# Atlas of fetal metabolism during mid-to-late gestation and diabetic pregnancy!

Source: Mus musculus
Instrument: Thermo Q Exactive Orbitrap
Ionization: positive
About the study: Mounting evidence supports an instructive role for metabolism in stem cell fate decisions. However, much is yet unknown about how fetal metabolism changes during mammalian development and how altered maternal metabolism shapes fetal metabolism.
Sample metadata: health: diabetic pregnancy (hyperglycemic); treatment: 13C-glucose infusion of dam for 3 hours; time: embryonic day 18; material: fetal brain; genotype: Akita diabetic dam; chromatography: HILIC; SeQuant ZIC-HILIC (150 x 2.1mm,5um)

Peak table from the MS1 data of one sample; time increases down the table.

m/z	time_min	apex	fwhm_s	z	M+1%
434.867	18.13	7.3e3	39	-	-
278.912	18.13	6.5e3	35	-	-
312.891	18.13	6.2e3	29	-	-
118.073	18.13	5.3e3	49	-	-
400.881	18.13	5.1e3	215	-	-
152.924	18.13	4.8e3	14	-	-
276.886	18.13	4.0e3	18	-	-
218.895	18.19	2.9e4	36	-	-
284.867	18.19	1.1e4	36	-	-
378.873	18.19	8.9e3	96	-	-
161.050	18.19	3.9e3	121	-	-
390.876	18.25	8.9e3	46	-	-
103.087	18.31	4.0e3	107	-	-
296.917	18.31	3.9e3	35	-	-
308.090	18.37	7.5e3	270	-	-
234.917	18.37	7.4e3	128	-	-
300.201	18.37	4.1e3	32	-	-
112.076	18.37	3.7e3	18	-	-
212.176	18.43	4.9e4	84	-	-
212.062	18.43	4.4e4	60	-	-
212.125	18.43	2.5e4	67	-	-
212.133	18.43	1.7e4	35	-	-
212.138	18.43	1.3e4	89	-	-
164.930	18.43	1.3e4	166	-	-
118.120	18.43	7.5e3	326	-	-
188.941	18.43	7.3e3	277	-	-
206.943	18.43	7.0e3	267	-	-
121.973	18.43	5.4e3	274	-	-
462.145	18.43	4.9e3	274	-	-
180.964	18.43	4.6e3	128	-	-
274.936	18.43	4.0e3	21	-	-
215.076	18.43	3.7e3	81	-	-
128.954	18.49	7.9e4	246	-	-
212.129	18.49	4.5e4	68	-	-
168.946	18.49	3.4e4	191	-	-
140.971	18.49	2.3e4	277	-	-
218.948	18.49	1.7e4	281	-	-
89.071	18.49	5.7e3	326	-	-
292.907	18.49	5.7e3	107	-	-
84.045	18.49	3.6e3	32	-	-
226.936	18.55	1.5e4	201	-	-
268.893	18.55	1.0e4	212	-	-
422.863	18.55	8.1e3	257	-	-
118.100	18.55	6.2e3	78	-	-
223.954	18.55	5.8e3	267	-	-
122.970	18.55	5.2e3	270	-	-
298.921	18.55	4.2e3	99	-	-
169.086	18.55	4.0e3	57	-	-
160.108	18.55	3.9e3	170	-	-
304.986	18.55	3.6e3	35	-	-
224.941	18.55	3.6e3	21	-	-
87.045	18.55	3.6e3	32	-	-
187.945	18.61	5.8e3	277	-	-
174.149	18.61	4.2e3	106	-	-
142.948	18.67	2.0e4	229	-	-
212.119	18.67	6.4e3	75	-	-
250.933	18.67	4.4e3	120	-	-
161.999	18.67	4.0e3	64	-	-
216.123	18.67	3.9e3	46	-	-
264.933	18.67	3.6e3	71	-	-
275.956	18.73	4.0e3	35	-	-
186.944	18.78	4.3e4	284	-	-
104.099	18.78	4.1e3	53	-	-
184.961	18.84	7.2e3	274	-	-
268.103	18.84	3.7e3	14	-	-
171.149	18.90	2.1e5	215	-	-
143.039	18.90	1.4e5	326	-	-
120.972	18.90	4.0e4	284	-	-
202.921	18.90	3.6e4	284	-	-
203.006	18.90	9.6e3	274	-	-
359.921	18.90	9.6e3	274	-	-
259.962	18.90	8.3e3	267	-	-
118.052	18.90	5.9e3	198	-	-
104.082	18.90	3.6e3	42	-	-
212.074	18.96	1.0e4	110	-	-
171.088	18.96	4.9e3	28	-	-
458.885	18.96	4.5e3	25	-	-
220.925	18.96	4.3e3	117	-	-
203.053	18.96	4.0e3	42	-	-
203.956	19.02	2.7e4	287	-	-
162.070	19.02	1.2e4	322	-	-
212.108	19.02	1.2e4	154	-	-
262.938	19.02	6.4e3	271	-	-
321.912	19.02	6.0e3	274	-	-
360.902	19.02	5.1e3	231	-	-
406.887	19.08	6.9e3	232	-	-
362.897	19.08	6.9e3	277	-	-
188.092	19.08	4.4e3	217	-	-
212.060	19.14	4.3e4	18	-	-
212.126	19.14	3.8e4	14	-	-
171.172	19.14	5.0e3	39	-	-
278.927	19.14	4.9e3	249	-	-
225.123	19.14	4.2e3	93	-	-
212.985	19.20	4.3e3	32	-	-
419.892	19.20	4.2e3	99	-	-
166.064	19.25	2.1e4	335	-	-
118.091	19.25	3.8e3	78	-	-
284.294	19.25	3.8e3	32	-	-
143.011	19.25	3.5e3	43	-	-
536.862	19.25	3.5e3	46	-	-
228.950	19.31	8.8e3	277	-	-
212.114	19.31	7.7e3	39	-	-
296.051	19.31	5.2e3	148	-	-
212.010	19.37	3.1e4	25	-	-
151.086	19.43	4.0e3	57	-	-
189.123	19.43	4.0e3	82	-	-
167.147	19.43	3.6e3	32	-	-
232.118	19.43	3.6e3	28	-	-
240.170	19.49	4.2e3	113	-	-
206.102	19.49	4.1e3	249	-	-
186.045	19.49	3.6e3	28	-	-
253.180	19.55	5.1e3	253	-	-
297.959	19.61	2.8e4	297	-	-
180.044	19.61	2.7e4	335	-	-
144.043	19.61	6.1e3	291	-	-
201.123	19.61	5.1e3	211	-	-
187.096	19.61	5.0e3	166	-	-
117.091	19.61	3.7e3	46	-	-
328.978	19.61	3.6e3	25	-	-
116.107	19.61	3.6e3	32	-	-
147.168	19.61	3.5e3	22	-	-
300.923	19.67	1.3e4	284	-	-
102.013	19.67	7.8e3	315	-	-
198.962	19.67	7.8e3	274	-	-
240.048	19.67	6.9e3	274	-	-
275.977	19.67	5.5e3	267	-	-
538.838	19.67	5.4e3	242	-	-
212.985	19.67	4.7e3	21	-	-
288.195	19.67	4.1e3	60	-	-
100.040	19.67	3.8e3	199	-	-
212.178	19.73	5.4e4	50	-	-
212.062	19.73	4.0e4	35	-	-
187.108	19.73	3.7e3	29	-	-
212.132	19.79	1.5e4	46	-	-
217.950	19.79	7.0e3	267	-	-
117.139	19.79	4.9e3	127	-	-
458.885	19.79	3.7e3	35	-	-
316.990	19.79	3.6e3	35	-	-
299.956	19.85	4.9e3	239	-	-
198.016	19.85	4.8e3	131	-	-
219.983	19.91	3.4e4	281	-	-
150.026	19.91	4.3e3	32	-	-
421.321	19.91	4.2e3	64	-	-
84.045	19.91	3.8e3	74	-	-
177.086	19.91	3.6e3	39	-	-
313.954	19.96	4.8e3	214	-	-
352.937	20.03	4.5e3	200	-	-
447.346	20.03	4.4e3	49	-	-
212.069	20.08	6.3e3	35	-	-
90.111	20.14	7.2e3	210	-	-
258.928	20.14	4.9e3	264	-	-
179.010	20.20	4.4e3	197	-	-
212.129	20.26	4.7e4	53	1	8
340.915	20.26	1.7e4	274	-	-
337.940	20.26	8.5e3	270	-	-
118.100	20.26	5.4e3	77	-	-
195.005	20.26	4.8e3	157	-	-
184.133	20.26	4.0e3	78	-	-
185.154	20.26	3.6e3	91	-	-
296.925	20.32	2.2e4	291	-	-
340.028	20.32	4.5e3	99	-	-
370.233	20.32	4.1e3	109	-	-
459.906	20.32	4.1e3	28	-	-
180.102	20.32	4.0e3	45	-	-
212.064	20.38	3.5e4	24	-	-
274.993	20.38	2.9e4	294	-	-
212.118	20.38	7.8e3	56	-	-
212.074	20.38	7.6e3	74	-	-
445.054	20.38	4.0e3	38	-	-
212.013	20.44	4.9e4	134	1	7
212.015	20.50	3.9e4	50	-	-
274.959	20.50	7.4e3	274	-	-
218.984	20.50	6.8e3	267	-	-
306.928	20.50	5.2e3	256	-	-
89.108	20.55	1.4e5	228	-	-
133.097	20.55	1.6e4	249	-	-
140.021	20.55	7.3e3	301	-	-
171.172	20.55	5.6e3	35	-	-
225.123	20.55	4.3e3	157	-	-
415.915	20.55	4.2e3	200	-	-
220.177	20.55	4.0e3	108	-	-
273.959	20.61	5.5e4	291	-	-
212.127	20.61	4.8e4	24	-	-
212.059	20.61	4.6e4	63	-	-
403.937	20.61	1.1e4	263	-	-
155.990	20.61	7.9e3	281	-	-
437.898	20.61	7.1e3	266	-	-
281.970	20.61	6.8e3	263	-	-
384.904	20.61	6.4e3	274	-	-
251.993	20.61	5.1e3	256	-	-
397.906	20.61	3.8e3	56	-	-
212.010	20.67	1.6e4	28	-	-
222.946	20.67	7.8e3	274	-	-
171.088	20.67	5.0e3	66	-	-
223.050	20.67	5.0e3	252	-	-
84.081	20.67	4.1e3	140	-	-
308.999	20.67	3.8e3	91	-	-
72.081	20.72	3.1e4	235	-	-
251.978	20.72	2.3e4	294	-	-
215.973	20.72	1.6e4	274	-	-
